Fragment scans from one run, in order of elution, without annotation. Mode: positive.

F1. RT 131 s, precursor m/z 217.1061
mz,INTENSITY
99.975,5
101.061,8
111.085,7
121.010,5
141.057,8
142.953,9
150.029,9
150.978,5
151.932,5
155.978,5
158.932,5
173.986,16
174.951,4
174.984,8
177.098,7
181.123,9
191.995,8
200.130,7
210.992,12
215.023,6
217.107,100

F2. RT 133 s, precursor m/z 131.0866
mz,INTENSITY
86.074,9
86.096,8
111.971,8
113.007,10
113.964,11
117.043,12
119.972,10
128.021,12
131.087,100

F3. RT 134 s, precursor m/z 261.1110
mz,INTENSITY
142.950,3
157.915,5
166.986,5
175.986,3
176.019,2
177.007,11
183.022,4
186.991,5
194.013,6
195.020,2
215.014,4
218.944,3
219.105,9
219.964,2
237.102,4
238.008,3
243.016,3
261.113,100

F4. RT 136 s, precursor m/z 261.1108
mz,INTENSITY
98.973,12
117.073,10
133.066,9
150.914,8
159.072,12
166.980,13
167.106,12
171.016,12
171.083,11
177.010,11
188.928,8
206.995,10
215.116,10
219.024,9
219.094,22
225.061,12
245.066,8
248.056,12
255.987,12
261.110,100

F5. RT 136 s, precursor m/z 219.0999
mz,INTENSITY
131.084,6
132.044,6
132.953,6
149.003,6
160.964,9
161.100,11
163.981,7
168.996,10
175.988,8
177.019,17
178.998,4
196.007,11
198.046,13
201.111,12
219.097,100

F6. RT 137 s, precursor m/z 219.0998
mz,INTENSITY
91.055,4
98.976,5
106.064,5
117.072,4
131.091,3
133.977,4
134.974,5
145.067,3
167.026,4
175.994,6
177.148,5
186.052,5
186.822,6
206.979,4
219.101,100

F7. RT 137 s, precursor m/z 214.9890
mz,INTENSITY
77.006,7
99.045,8
106.848,13
117.069,15
118.075,10
131.933,16
131.952,9
132.962,48
133.091,5
141.956,8
142.954,10
144.085,9
147.086,10
150.968,25
151.942,15
151.978,8
161.098,15
167.957,6
173.985,24
179.109,20
191.971,11
192.952,6
192.982,9
197.117,100
199.127,8
208.050,7
209.050,14
209.981,26

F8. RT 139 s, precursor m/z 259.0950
mz,INTENSITY
97.032,11
98.978,14
113.965,6
129.996,9
133.960,7
134.923,10
137.108,7
141.957,10
143.010,12
150.983,7
167.024,17
168.074,12
174.984,13
179.104,7
183.101,8
193.908,6
194.973,8
198.017,6
211.989,8
218.007,11
219.101,22
223.055,15
235.002,6
235.098,10
235.993,12
237.006,9
243.085,7
259.097,100

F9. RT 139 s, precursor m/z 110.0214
mz,INTENSITY
77.003,6
87.005,100
90.902,5
91.087,7
96.011,36
98.017,17
99.019,8
99.952,6
108.024,6

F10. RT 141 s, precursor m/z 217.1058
mz,INTENSITY
102.969,5
115.053,7
128.066,5
132.960,7
155.975,14
158.014,4
158.074,6
159.904,3
167.039,6
173.987,16
176.050,7
178.015,7
193.973,6
193.996,7
195.046,6
201.141,5
210.988,4
211.050,5
217.106,100

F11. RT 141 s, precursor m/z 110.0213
mz,INTENSITY
78.000,14
86.009,7
87.006,100
93.021,7
96.011,30
96.118,8
99.014,23

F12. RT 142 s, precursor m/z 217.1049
mz,INTENSITY
98.977,53
101.073,36
128.016,44
128.063,44
129.978,35
143.954,28
150.974,68
151.938,64
155.976,46
161.085,22
167.962,25
173.987,100
174.979,42
176.996,33
193.001,40
208.944,46
209.049,26

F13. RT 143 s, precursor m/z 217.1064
mz,INTENSITY
95.018,13
111.985,12
125.029,11
130.023,17
131.987,15
132.960,12
149.992,19
151.938,10
171.080,9
173.989,25
174.976,13
176.976,8
193.003,9
194.002,15
194.988,12
195.066,16
198.126,12
199.174,17
207.998,10
213.946,10
215.024,13
217.104,100

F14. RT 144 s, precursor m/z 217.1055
mz,INTENSITY
111.081,10
131.003,14
131.969,12
132.962,16
132.994,14
134.103,12
134.950,5
135.000,16
155.976,20
160.979,14
171.080,8
173.987,17
175.958,8
187.105,9
188.115,5
189.052,13
192.975,8
194.001,8
198.059,13
201.083,8
204.071,8
212.997,6
217.108,100

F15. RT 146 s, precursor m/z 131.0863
mz,INTENSITY
86.097,54
89.962,8
109.017,7
113.962,10
116.061,3
128.054,10
129.071,6
131.087,100

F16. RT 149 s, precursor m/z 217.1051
mz,INTENSITY
79.020,7
121.097,9
128.061,9
131.086,5
133.016,11
135.006,15
145.064,11
150.970,8
153.010,13
155.074,13
155.973,14
159.081,7
169.035,9
169.067,10
169.953,12
173.986,24
184.990,6
188.074,7
190.098,5
192.911,10
192.982,18
193.001,10
213.078,4
217.102,100

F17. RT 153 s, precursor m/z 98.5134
mz,INTENSITY
87.006,83
96.009,100
96.046,14

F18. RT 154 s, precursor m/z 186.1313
mz,INTENSITY
84.960,7
114.966,7
116.987,10
121.064,8
127.097,21
127.975,7
128.041,10
140.009,11
140.104,7
143.917,9
143.958,8
143.990,5
145.994,13
153.137,11
161.971,10
163.022,8
163.117,100
164.031,9
164.984,6
181.109,13
181.128,9
181.949,6
186.129,12

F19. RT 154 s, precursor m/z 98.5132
mz,INTENSITY
87.006,94
95.964,12
95.993,18
96.010,100
96.105,13

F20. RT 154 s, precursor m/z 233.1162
mz,INTENSITY
170.969,9
177.001,10
181.976,6
182.105,7
183.010,7
186.102,8
192.943,10
192.973,7
210.954,9
214.102,10
215.176,9
216.170,8
218.141,8
233.115,100

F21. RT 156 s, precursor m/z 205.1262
mz,INTENSITY
89.043,10
98.986,8
121.033,14
127.092,6
128.093,7
145.070,6
147.083,5
160.091,5
163.007,6
163.111,6
170.118,10
180.979,5
181.126,4
181.991,4
187.127,11
189.102,6
194.080,6
205.127,100

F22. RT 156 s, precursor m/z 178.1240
mz,INTENSITY
119.052,9
120.057,8
135.083,6
139.058,11
147.081,8
155.035,5
159.120,5
159.971,7
167.024,6
173.040,7
174.995,4
178.125,100

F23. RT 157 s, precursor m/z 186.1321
mz,INTENSITY
81.023,10
102.971,10
103.017,15
105.076,15
116.989,18
118.977,24
127.094,27
127.976,7
131.973,39
140.012,15
142.078,36
143.961,11
144.989,12
145.103,77
146.019,9
147.032,14
154.937,8
158.013,12
159.009,8
163.002,11
163.117,100
164.032,14
164.059,9
164.120,22
180.021,14
181.001,10
181.126,83
186.130,82

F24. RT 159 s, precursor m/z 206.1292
mz,INTENSITY
103.020,24
117.937,20
127.092,21
135.000,27
140.968,26
143.998,30
145.108,23
148.064,28
149.060,19
154.991,25
164.038,28
165.110,26
169.059,27
175.027,18
177.067,24
178.999,21
187.115,100
188.988,23
189.131,26
206.132,46

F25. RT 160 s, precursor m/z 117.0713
mz,INTENSITY
91.055,10
95.892,8
115.057,15
117.071,100

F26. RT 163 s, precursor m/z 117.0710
mz,INTENSITY
74.932,6
74.947,5
85.007,6
98.022,7
113.020,4
115.057,34
117.070,100

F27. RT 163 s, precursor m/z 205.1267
mz,INTENSITY
75.027,13
103.025,7
115.065,4
116.986,4
121.966,3
127.095,8
146.055,7
146.106,6
161.053,5
163.002,6
163.116,7
167.972,8
175.964,5
176.028,7
183.028,4
187.118,20
188.122,7
189.094,9
205.129,100

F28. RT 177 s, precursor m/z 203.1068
mz,INTENSITY
116.973,18
117.070,10
129.072,10
143.997,8
150.971,10
175.992,9
176.974,9
179.976,5
186.160,12
196.967,7
203.104,100

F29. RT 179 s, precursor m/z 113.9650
mz,INTENSITY
108.961,9
113.964,100

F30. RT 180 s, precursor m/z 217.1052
mz,INTENSITY
131.090,13
132.958,5
133.087,17
133.931,6
155.973,13
159.041,10
163.146,9
172.172,11
175.960,9
178.081,10
181.973,17
184.153,9
184.954,9
192.968,11
193.003,16
193.987,10
194.986,16
195.017,10
195.086,10
210.987,11
213.014,11
217.105,100

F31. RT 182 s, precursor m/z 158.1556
mz,INTENSITY
74.934,9
91.048,8
114.984,6
117.962,4
118.959,7
119.022,7
119.051,12
128.064,8
128.955,7
129.072,5
131.086,14
141.987,4
146.963,10
152.973,6
153.962,9
158.156,100

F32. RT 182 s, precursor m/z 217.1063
mz,INTENSITY
112.991,7
133.936,10
135.926,8
136.932,8
151.942,6
155.981,10
173.986,7
175.962,7
177.008,16
183.017,5
191.998,7
193.971,5
197.922,8
199.103,8
212.996,5
217.107,100

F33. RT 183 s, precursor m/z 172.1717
mz,INTENSITY
113.942,15
118.076,13
121.011,8
131.929,15
132.933,6
139.118,8
141.069,12
147.079,7
149.941,10
149.963,8
150.013,24
150.985,13
151.947,7
153.971,13
155.977,15
157.978,10
172.170,100

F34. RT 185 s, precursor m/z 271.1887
mz,INTENSITY
88.078,6
110.891,5
135.082,4
141.065,5
171.007,4
177.116,5
185.129,4
187.983,6
188.076,6
199.081,7
211.083,7
215.953,8
221.058,7
230.991,11
231.983,6
235.165,4
247.087,7
255.163,15
259.922,8
265.027,6
269.186,6
271.191,100

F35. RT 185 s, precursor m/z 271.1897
mz,INTENSITY
115.078,5
117.960,4
129.084,4
137.098,4
137.138,6
149.094,3
154.131,4
163.004,2
187.996,3
188.927,4
195.146,9
205.203,6
205.997,4
210.975,5
219.175,2
231.034,7
237.975,6
252.206,4
252.994,3
255.163,11
267.007,4
269.011,7
271.189,100

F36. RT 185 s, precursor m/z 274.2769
mz,INTENSITY
99.987,7
152.822,8
190.945,3
192.910,6
199.120,8
229.915,4
232.067,3
234.083,7
238.134,5
244.907,3
253.012,4
254.885,3
255.148,5
256.163,11
256.268,8
257.272,4
274.278,100

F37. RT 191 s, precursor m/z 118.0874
mz,INTENSITY
94.941,6
118.088,100

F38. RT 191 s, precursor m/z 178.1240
mz,INTENSITY
97.991,11
98.964,8
113.964,9
119.051,14
131.086,7
133.987,11
149.010,6
155.976,9
178.124,100

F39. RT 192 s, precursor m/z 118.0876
mz,INTENSITY
81.961,3
103.954,9
112.953,5
118.088,100

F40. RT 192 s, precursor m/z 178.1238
mz,INTENSITY
86.908,16
91.055,5
96.940,9
143.086,8
146.030,10
147.042,12
149.022,7
160.959,6
169.000,7
178.124,100

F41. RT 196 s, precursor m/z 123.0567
mz,INTENSITY
96.046,5
113.963,6
123.057,100

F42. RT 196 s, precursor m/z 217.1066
mz,INTENSITY
111.044,5
127.052,5
133.931,7
134.057,7
143.087,9
151.940,19
162.083,7
174.952,6
175.983,6
176.048,7
177.004,7
177.020,7
195.027,5
217.106,100

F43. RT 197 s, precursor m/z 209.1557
mz,INTENSITY
84.961,7
92.028,6
130.992,11
132.993,7
147.118,13
150.066,7
150.988,5
151.076,6
166.986,6
179.108,10
186.071,13
187.985,6
209.155,100

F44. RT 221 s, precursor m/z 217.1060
mz,INTENSITY
85.106,7
103.049,6
119.001,5
127.980,6
133.931,8
134.969,7
151.940,7
153.941,5
155.973,4
159.082,5
163.118,4
164.050,6
173.001,4
173.972,6
174.903,9
174.957,10
175.946,6
177.023,4
182.019,6
192.147,6
192.972,4
193.976,5
197.133,5
198.153,7
212.998,4
217.106,100

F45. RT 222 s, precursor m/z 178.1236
mz,INTENSITY
91.057,7
103.037,9
112.050,6
135.932,4
139.989,4
140.898,6
155.975,6
158.893,3
161.099,6
169.995,6
171.953,8
172.955,7
178.125,100

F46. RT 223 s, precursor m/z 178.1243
mz,INTENSITY
83.085,13
91.053,8
109.093,11
112.996,11
116.005,10
118.967,5
119.048,16
128.057,6
148.070,7
153.932,7
156.978,10
165.000,11
166.870,7
171.952,12
178.125,100

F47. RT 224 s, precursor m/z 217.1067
mz,INTENSITY
99.047,9
133.926,5
135.925,8
142.954,7
147.126,11
153.942,11
155.980,5
156.895,5
159.014,4
174.890,5
175.946,6
192.976,5
192.990,4
193.915,6
194.002,5
194.957,12
196.110,8
217.106,100

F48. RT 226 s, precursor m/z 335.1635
mz,INTENSITY
131.003,7
137.062,9
149.017,9
157.973,7
164.020,11
195.030,16
213.879,8
217.103,9
218.867,7
228.206,12
228.894,10
238.979,14
240.961,11
255.057,9
278.915,8
279.233,7
283.938,16
293.008,8
294.895,9
295.078,5
297.248,9
297.812,11
310.872,7
310.896,7
326.391,9
333.094,11
333.182,6
335.165,100

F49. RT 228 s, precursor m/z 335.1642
mz,INTENSITY
80.949,9
117.957,14
219.073,7
252.982,5
260.838,10
262.112,10
277.791,7
280.915,11
287.910,10
288.870,14
298.719,12
301.130,14
305.940,11
305.972,5
307.897,9
317.313,8
335.163,100

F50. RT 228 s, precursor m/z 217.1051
mz,INTENSITY
111.993,3
116.974,7
118.937,8
133.932,8
134.894,4
151.943,6
169.986,3
181.161,6
191.995,4
192.970,9
194.010,7
207.237,6
210.918,6
217.106,100

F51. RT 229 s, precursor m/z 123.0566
mz,INTENSITY
99.948,4
105.069,6
106.023,5
123.057,100

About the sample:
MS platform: maXis
Run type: pooled QC
Title: CalTech murine model autism study
Tags: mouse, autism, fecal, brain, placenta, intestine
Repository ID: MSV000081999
